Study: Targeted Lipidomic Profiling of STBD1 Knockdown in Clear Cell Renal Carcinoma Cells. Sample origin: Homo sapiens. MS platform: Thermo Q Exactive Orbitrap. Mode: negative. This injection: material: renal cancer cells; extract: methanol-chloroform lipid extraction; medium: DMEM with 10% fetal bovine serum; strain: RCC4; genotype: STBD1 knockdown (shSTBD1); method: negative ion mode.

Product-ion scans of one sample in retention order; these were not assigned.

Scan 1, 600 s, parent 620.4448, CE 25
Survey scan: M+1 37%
strong (>30%): 80.9154 97.4785
medium (5-30%): 141.7479 204.5515 269.3818

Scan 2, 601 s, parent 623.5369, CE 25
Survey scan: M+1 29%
strong (>30%): 84.0069 579.9854 580.0649
medium (5-30%): 103.0826 103.1390 104.0588 106.1021 111.9796 192.8540 229.9395 505.9746 516.3427

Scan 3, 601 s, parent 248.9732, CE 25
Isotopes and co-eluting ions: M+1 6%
strong (>30%): 248.9732
weak (<5%): 112.9844

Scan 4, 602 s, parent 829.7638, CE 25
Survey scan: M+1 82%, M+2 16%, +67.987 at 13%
strong (>30%): 281.2493 632.6465 677.7018 689.7013 701.7042
medium (5-30%): 309.2785 525.8016 633.2587 742.5502

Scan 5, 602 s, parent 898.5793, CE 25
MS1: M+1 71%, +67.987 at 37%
strong (>30%): 112.9844
weak (<5%): 186.9890 237.1575 248.9930 424.2574 521.4659 601.2082

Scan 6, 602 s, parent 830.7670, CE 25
strong (>30%): 281.2486 770.5702
medium (5-30%): 112.9844 279.2331 283.2649
weak (<5%): 168.0427 224.0694 253.2173 255.2334 279.2643 307.2639 488.3148 506.3269 508.3407 690.7108

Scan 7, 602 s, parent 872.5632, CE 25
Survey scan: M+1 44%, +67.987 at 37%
strong (>30%): 112.9844
medium (5-30%): 87.0067 96.9579 327.2331 504.5319 562.2384 695.5788
weak (<5%): 92.1249

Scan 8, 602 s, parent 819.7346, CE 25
strong (>30%): 255.2331 256.2365 269.2490 281.2487 282.2520 295.2643 759.5744
medium (5-30%): 168.0420 267.2330 268.2372 270.2517 283.2643 284.2676 296.2681 331.2644 332.2668 495.3315 751.5408
weak (<5%): 110.8411 224.0673 235.7623 328.3309 494.3252 522.7770 533.0848 580.0352 580.1100 603.9792 758.5704 759.6827 788.8600

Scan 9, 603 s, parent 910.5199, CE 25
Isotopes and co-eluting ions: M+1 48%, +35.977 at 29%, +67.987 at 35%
strong (>30%): 283.2432 327.2331 774.5453
medium (5-30%): 86.0619 112.9841 446.3067 464.3162
weak (<5%): 229.1950 245.7682 493.8442 543.7816 842.5320

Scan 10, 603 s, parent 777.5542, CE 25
strong (>30%): 284.2472 327.2346 328.2364 329.2395 332.2668 678.7072 690.7094 717.5842 777.5572
medium (5-30%): 118.0386 230.0752 237.2688 283.2666 285.2498 331.2634 393.7883 465.3179 466.3235

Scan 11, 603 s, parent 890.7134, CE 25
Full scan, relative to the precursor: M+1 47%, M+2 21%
strong (>30%): 100.9321 115.9195 158.9750
medium (5-30%): 134.1104 230.7603 272.0206 357.1234 657.7493 738.8018

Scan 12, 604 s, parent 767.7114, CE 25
strong (>30%): 283.2643 303.2330 304.2361
medium (5-30%): 128.1492 131.8786 255.2319 259.2443 284.2680

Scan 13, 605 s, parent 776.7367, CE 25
strong (>30%): 283.2430 284.2466 327.2326 328.2360 329.2405 331.2640 465.3174
medium (5-30%): 78.9570 140.0106 229.1965 230.1989 253.2168 255.2333 267.2328 281.2485 285.2484 447.3058 448.3093 462.2991 464.3158 466.3214 568.5587 677.7015 689.7028 716.5422
weak (<5%): 177.1651 189.1652 193.1794 196.0365 446.3004 715.0084 730.6085 764.8387

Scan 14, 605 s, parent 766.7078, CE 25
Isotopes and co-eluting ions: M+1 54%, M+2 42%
strong (>30%): 283.2644 303.2333
medium (5-30%): 140.0113 255.2334 256.2362 257.2391 259.2431 480.3105 706.5682
weak (<5%): 304.2328 554.5250 666.1049

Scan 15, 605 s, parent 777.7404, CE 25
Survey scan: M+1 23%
strong (>30%): 140.0106 281.2482 284.2466 327.2338 328.2368 329.2387 330.2426 331.2648 332.2677 678.7082 690.7071 717.5836
medium (5-30%): 283.2682 436.4567 466.3227 527.5139

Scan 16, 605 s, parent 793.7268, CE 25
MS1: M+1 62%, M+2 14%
strong (>30%): 255.2332 256.2364 269.2483 283.2635 305.2485 306.2526 330.2506 579.9845 580.0683 725.5333 733.5593
medium (5-30%): 104.8977 140.1690 150.9021 226.0018 232.0423 241.2142 270.2512 294.9640 329.2468 436.2816 437.2872

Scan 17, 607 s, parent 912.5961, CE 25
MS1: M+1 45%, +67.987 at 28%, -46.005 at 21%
strong (>30%): 112.9843
medium (5-30%): 357.2812 776.5583
weak (<5%): 75.0588 97.0634 180.8976 213.0695 350.3882 360.0205 478.3703

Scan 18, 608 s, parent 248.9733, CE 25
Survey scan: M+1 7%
strong (>30%): 248.9732
weak (<5%): 112.9846

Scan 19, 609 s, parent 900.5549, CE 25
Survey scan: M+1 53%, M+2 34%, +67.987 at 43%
strong (>30%): 112.9844
medium (5-30%): 180.9721 579.8074
weak (<5%): 239.7700 774.5407

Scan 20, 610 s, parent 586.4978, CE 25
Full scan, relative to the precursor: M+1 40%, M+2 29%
strong (>30%): 104.8744 238.2903 265.7048 288.0780 297.0654 358.2640 470.5284

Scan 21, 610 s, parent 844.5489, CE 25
strong (>30%): 281.2486 295.2644 357.2802 784.5859
medium (5-30%): 112.9845 267.2334 776.5592
weak (<5%): 78.9572 168.0423 224.0687 255.2341 279.2328 295.2303 295.2895 309.2795 327.2329 331.2635 357.3244 418.2724 436.2836 502.3308 506.3261 520.3399

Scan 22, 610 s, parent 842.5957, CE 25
strong (>30%): 112.9843 283.2430 327.2331 464.3148 774.5446
medium (5-30%): 78.9572 88.0801 91.9575 96.9584 96.9677 245.0829 306.7344 308.2955 328.9805 565.0450 782.6161

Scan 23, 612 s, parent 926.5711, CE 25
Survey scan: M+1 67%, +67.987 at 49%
strong (>30%): 112.9844
medium (5-30%): 97.4804 180.9724
weak (<5%): 97.4737 120.6941 268.6659 901.8157

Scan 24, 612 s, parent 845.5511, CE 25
strong (>30%): 281.2488 282.2522 295.2647 296.2675 357.2808 358.2840 777.5634 785.5879
medium (5-30%): 112.9839 168.0424 267.2328 268.2362 281.2195 309.2789 327.2329 328.2370 436.2840 579.9782 580.0623
weak (<5%): 132.9936 197.0048 204.9159 209.2655 224.0684 253.2774 521.3503

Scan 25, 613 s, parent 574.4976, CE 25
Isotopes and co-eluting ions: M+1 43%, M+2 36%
strong (>30%): 97.4758 149.3213 515.8002
medium (5-30%): 88.7965 101.5919 146.4911 154.6393 176.0389 222.1650

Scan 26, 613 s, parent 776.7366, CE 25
strong (>30%): 327.2332 357.2801
medium (5-30%): 283.2433 436.2838 466.3304
weak (<5%): 78.9567 140.0107 196.0373 229.1959 239.2372 313.2895 329.2454 331.2647 418.2722 448.3199

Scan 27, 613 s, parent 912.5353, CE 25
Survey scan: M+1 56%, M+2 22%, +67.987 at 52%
strong (>30%): 112.9842 327.2330 357.2806 776.5600
medium (5-30%): 76.9393 181.8917 188.0833 466.3307

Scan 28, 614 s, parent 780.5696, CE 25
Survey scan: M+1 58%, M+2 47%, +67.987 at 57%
strong (>30%): 255.2327 281.2488 730.5762
medium (5-30%): 293.2483 303.2321 466.3296 579.8024 579.8809
weak (<5%): 75.0749 92.9932 140.1256 224.8385 273.0129 308.3627 564.3211

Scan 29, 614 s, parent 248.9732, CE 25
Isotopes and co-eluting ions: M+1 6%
strong (>30%): 248.9732
weak (<5%): 112.9843

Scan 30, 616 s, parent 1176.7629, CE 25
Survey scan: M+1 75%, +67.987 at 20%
strong (>30%): 101.0227 161.0452 179.0557 221.0665 806.6500 1130.7500
medium (5-30%): 89.0228 112.9832 113.0232 137.8627 143.0341 291.7768 333.0291 429.6974 581.7389 644.6014 836.1066 942.2656 992.8464

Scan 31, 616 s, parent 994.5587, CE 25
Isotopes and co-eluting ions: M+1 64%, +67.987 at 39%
strong (>30%): 112.9844
medium (5-30%): 180.9726
weak (<5%): 109.1384 248.9601 296.2988 348.1182 450.4214 634.5063

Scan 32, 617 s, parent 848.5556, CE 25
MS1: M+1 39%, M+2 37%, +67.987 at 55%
strong (>30%): 102.9555
medium (5-30%): 202.2116 281.2487 413.2863 656.4895

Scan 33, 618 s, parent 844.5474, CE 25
strong (>30%): 281.2487 295.2643 327.2335 357.2800 776.5612 784.5847
medium (5-30%): 112.9842 255.2331 267.2328 283.2425 293.2484 307.2647 466.3288
weak (<5%): 124.0315 155.1827 157.1176 161.0683 214.2336 217.7966 223.2342 237.9214 296.3075 309.2825 321.2802 436.2799 483.4401 733.9177 760.7798

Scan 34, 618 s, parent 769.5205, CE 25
strong (>30%): 281.2487 282.2520 283.2643 305.2489 306.2523
medium (5-30%): 140.0109 255.2331 284.2677 307.2644 701.5307
weak (<5%): 77.9493 143.8279 196.0372 256.2369 308.2684 418.2769 436.2826 437.2841 463.3040 480.3095 481.3145

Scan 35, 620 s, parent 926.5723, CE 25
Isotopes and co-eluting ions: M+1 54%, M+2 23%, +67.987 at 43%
strong (>30%): 112.9844
medium (5-30%): 180.9724
weak (<5%): 94.8614 122.9461 231.9811 296.8174 649.7607

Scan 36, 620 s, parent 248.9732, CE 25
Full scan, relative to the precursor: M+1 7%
strong (>30%): 248.9732
weak (<5%): 248.9197 248.9316 249.0268

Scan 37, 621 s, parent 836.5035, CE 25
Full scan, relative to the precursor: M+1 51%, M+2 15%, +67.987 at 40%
strong (>30%): 281.2487 305.2488 700.5287
medium (5-30%): 255.2343 283.2643 436.2838 768.5485
weak (<5%): 112.9841 115.0534 140.0102 287.7029 303.2330 351.3997 389.2786 418.2724 480.3125 494.8371 648.2782 659.5490 679.0283 814.1837

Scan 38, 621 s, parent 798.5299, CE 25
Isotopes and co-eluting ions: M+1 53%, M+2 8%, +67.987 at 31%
strong (>30%): 267.2330 281.2486 730.5406
medium (5-30%): 96.9585 269.2489 283.2639 288.2933 289.2967 700.5283 738.5884
weak (<5%): 177.1900 198.8721 214.9518 242.9178 255.2339 295.9522 340.9676 399.1998

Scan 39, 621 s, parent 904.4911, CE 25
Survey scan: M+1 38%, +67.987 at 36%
strong (>30%): 281.2487 700.5303
medium (5-30%): 112.9846 115.9198 255.2331 283.2639 305.2489 436.2812 768.5372
weak (<5%): 107.9949 118.9525 158.9774 320.8095 337.2597 437.4721 457.9510 533.9151 569.5829

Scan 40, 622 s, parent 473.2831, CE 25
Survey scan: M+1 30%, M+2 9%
strong (>30%): 473.2824
medium (5-30%): 97.4793
weak (<5%): 94.0171 325.8463
